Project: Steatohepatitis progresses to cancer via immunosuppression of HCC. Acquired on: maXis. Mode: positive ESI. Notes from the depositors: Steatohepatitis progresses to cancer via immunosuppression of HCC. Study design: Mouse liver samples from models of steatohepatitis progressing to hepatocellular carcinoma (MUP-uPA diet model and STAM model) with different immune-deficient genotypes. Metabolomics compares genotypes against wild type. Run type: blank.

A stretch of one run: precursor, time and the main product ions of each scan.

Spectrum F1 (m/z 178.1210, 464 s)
178.119 ... 100, 159.965 ... 5, 156.996 ... 6, 155.971 ... 11, 135.927 ... 15, 131.002 ... 7, 119.046 ... 7, 116.005 ... 6

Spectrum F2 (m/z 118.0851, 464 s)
118.084 ... 100, 94.953 ... 11, 89.013 ... 10, 76.931 ... 6

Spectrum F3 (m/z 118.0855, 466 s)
118.084 ... 100, 85.007 ... 8

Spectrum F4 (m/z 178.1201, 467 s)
178.120 ... 100, 174.995 ... 5, 174.106 ... 8, 154.943 ... 6, 149.010 ... 23, 140.997 ... 8, 133.998 ... 7, 128.972 ... 10, 119.056 ... 9, 100.996 ... 6, 97.990 ... 7

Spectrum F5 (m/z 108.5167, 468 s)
106.015 ... 29, 96.012 ... 32, 87.005 ... 100, 77.998 ... 50

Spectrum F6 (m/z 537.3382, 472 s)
537.342 ... 100, 535.232 ... 7, 519.048 ... 8, 517.365 ... 5, 512.269 ... 6, 499.132 ... 6, 498.728 ... 6, 491.858 ... 6, 480.332 ... 5, 478.334 ... 6, 469.226 ... 7, 461.564 ... 10, 460.813 ... 5, 445.190 ... 8, 443.102 ... 6, 440.803 ... 5, 426.219 ... 6, 416.746 ... 6, 390.853 ... 7, 371.236 ... 5, 359.093 ... 6, 354.783 ... 5, 343.195 ... 6, 343.132 ... 5, 339.223 ... 10, 337.199 ... 7, 288.932 ... 6, 247.941 ... 5, 244.125 ... 7, 228.826 ... 9, 214.846 ... 6, 205.855 ... 6, 197.027 ... 6, 170.991 ... 7, 169.196 ... 7, 160.946 ... 6

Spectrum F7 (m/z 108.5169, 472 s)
105.032 ... 35, 99.948 ... 25, 98.010 ... 30, 96.008 ... 59, 87.006 ... 89, 86.004 ... 38, 85.943 ... 28, 78.000 ... 100

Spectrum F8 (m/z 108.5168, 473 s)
106.023 ... 41, 99.010 ... 44, 96.012 ... 56, 95.011 ... 21, 88.004 ... 23, 87.004 ... 100

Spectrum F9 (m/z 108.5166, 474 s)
99.948 ... 44, 96.010 ... 45, 95.009 ... 60, 93.057 ... 51, 90.949 ... 42, 87.003 ... 100, 86.001 ... 58, 82.997 ... 47, 78.001 ... 85

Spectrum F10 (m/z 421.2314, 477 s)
421.230 ... 100, 419.184 ... 11, 408.770 ... 10, 403.785 ... 5, 402.765 ... 4, 400.764 ... 4, 400.265 ... 4, 390.069 ... 4, 385.245 ... 6, 371.766 ... 5, 370.048 ... 4, 367.200 ... 8, 361.774 ... 4, 345.199 ... 4, 340.818 ... 4, 338.344 ... 4, 334.232 ... 7, 331.211 ... 4, 329.201 ... 4, 324.109 ... 4, 322.150 ... 5, 322.018 ... 5, 321.144 ... 8, 286.004 ... 4, 282.274 ... 5, 269.081 ... 4, 268.863 ... 6, 220.144 ... 6, 202.888 ... 5, 200.017 ... 6, 196.057 ... 4, 184.071 ... 6, 179.108 ... 4, 168.943 ... 4, 162.133 ... 4, 158.120 ... 4

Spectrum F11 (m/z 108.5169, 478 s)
96.932 ... 8, 96.010 ... 88, 95.011 ... 24, 87.005 ... 100, 78.000 ... 39

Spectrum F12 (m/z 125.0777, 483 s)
116.958 ... 25, 115.962 ... 100, 115.942 ... 10, 84.045 ... 20, 82.016 ... 22

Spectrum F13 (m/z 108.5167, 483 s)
96.008 ... 39, 87.003 ... 100, 78.088 ... 20

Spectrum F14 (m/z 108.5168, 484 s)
96.008 ... 94, 95.010 ... 23, 87.002 ... 100, 77.998 ... 48

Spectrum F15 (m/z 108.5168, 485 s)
105.015 ... 54, 98.018 ... 32, 87.007 ... 100, 85.000 ... 38, 77.998 ... 39

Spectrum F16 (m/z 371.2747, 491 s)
371.273 ... 100, 369.351 ... 14, 369.304 ... 14, 369.207 ... 8, 355.212 ... 6, 348.880 ... 9, 347.911 ... 7, 341.913 ... 4, 337.181 ... 6, 331.942 ... 11, 331.709 ... 8, 328.869 ... 14, 326.034 ... 20, 322.780 ... 4, 312.307 ... 7, 294.905 ... 7, 292.836 ... 7, 285.884 ... 9, 280.230 ... 7, 278.217 ... 10, 277.937 ... 7, 261.107 ... 12, 250.929 ... 9, 245.065 ... 6, 230.048 ... 4, 215.993 ... 9, 214.004 ... 7, 195.141 ... 11, 195.059 ... 8, 194.980 ... 8, 162.944 ... 11, 161.094 ... 9, 155.108 ... 7, 80.950 ... 8

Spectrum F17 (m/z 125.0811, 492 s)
125.085 ... 82, 116.967 ... 47, 115.962 ... 100, 100.991 ... 25, 80.049 ... 24, 78.033 ... 27

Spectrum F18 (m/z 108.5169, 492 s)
96.008 ... 60, 87.003 ... 100, 78.000 ... 21

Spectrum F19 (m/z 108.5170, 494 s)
100.013 ... 38, 98.010 ... 38, 96.009 ... 100, 92.004 ... 56, 88.002 ... 38, 87.002 ... 78, 77.998 ... 35

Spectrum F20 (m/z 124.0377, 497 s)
124.040 ... 100, 84.964 ... 6, 83.059 ... 7, 78.036 ... 8

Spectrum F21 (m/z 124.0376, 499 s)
124.038 ... 100, 121.023 ... 5, 116.971 ... 4, 116.012 ... 8, 115.962 ... 17, 114.971 ... 6

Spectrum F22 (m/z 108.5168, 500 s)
96.008 ... 69, 87.004 ... 90, 85.006 ... 97, 82.997 ... 100

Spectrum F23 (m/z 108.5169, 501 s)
108.516 ... 14, 105.501 ... 13, 99.512 ... 16, 98.512 ... 100, 96.514 ... 21, 95.031 ... 14, 90.512 ... 11, 87.006 ... 12

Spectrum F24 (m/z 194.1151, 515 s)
194.114 ... 100, 190.987 ... 14, 170.946 ... 7, 156.890 ... 10, 151.921 ... 11, 135.044 ... 46, 132.960 ... 11, 131.003 ... 10, 120.128 ... 5, 120.081 ... 17

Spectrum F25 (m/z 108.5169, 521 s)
100.013 ... 24, 96.010 ... 30, 95.030 ... 23, 92.089 ... 41, 89.010 ... 20, 87.002 ... 100

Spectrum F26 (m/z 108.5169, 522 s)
99.512 ... 29, 98.998 ... 8, 98.512 ... 100, 97.511 ... 39, 96.510 ... 16, 96.008 ... 27, 87.002 ... 19, 86.506 ... 9

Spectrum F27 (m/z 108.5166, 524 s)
96.009 ... 80, 87.003 ... 100, 79.935 ... 29

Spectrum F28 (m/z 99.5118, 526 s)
97.028 ... 30, 97.009 ... 90, 96.007 ... 100, 88.003 ... 86

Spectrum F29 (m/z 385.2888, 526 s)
385.294 ... 100, 383.365 ... 4, 377.827 ... 3, 363.755 ... 5, 363.012 ... 5, 361.227 ... 4, 358.280 ... 8, 355.776 ... 8, 355.212 ... 4, 351.183 ... 5, 345.796 ... 5, 344.195 ... 7, 343.734 ... 8, 341.308 ... 5, 338.893 ... 5, 324.937 ... 6, 321.765 ... 4, 317.894 ... 8, 312.878 ... 4, 301.853 ... 6, 285.005 ... 3, 225.042 ... 5, 224.045 ... 5, 223.077 ... 6, 204.062 ... 3, 180.944 ... 5, 163.015 ... 5, 149.007 ... 4, 134.954 ... 5, 95.085 ... 9

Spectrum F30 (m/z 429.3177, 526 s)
429.318 ... 100, 412.223 ... 7, 404.733 ... 5, 397.038 ... 5, 396.266 ... 8, 389.760 ... 7, 386.205 ... 5, 384.268 ... 9, 382.269 ... 7, 381.767 ... 6, 381.148 ... 6, 357.190 ... 5, 344.163 ... 8, 338.181 ... 5, 336.899 ... 7, 333.812 ... 5, 332.215 ... 8, 324.914 ... 6, 307.895 ... 6, 295.192 ... 10, 295.114 ... 7, 275.244 ... 7, 238.094 ... 5, 237.212 ... 6, 221.129 ... 6, 216.978 ... 6, 205.067 ... 5, 203.027 ... 7, 202.939 ... 7, 199.026 ... 5, 184.073 ... 6, 175.107 ... 7, 172.959 ... 7, 171.027 ... 6, 118.999 ... 5, 85.100 ... 5
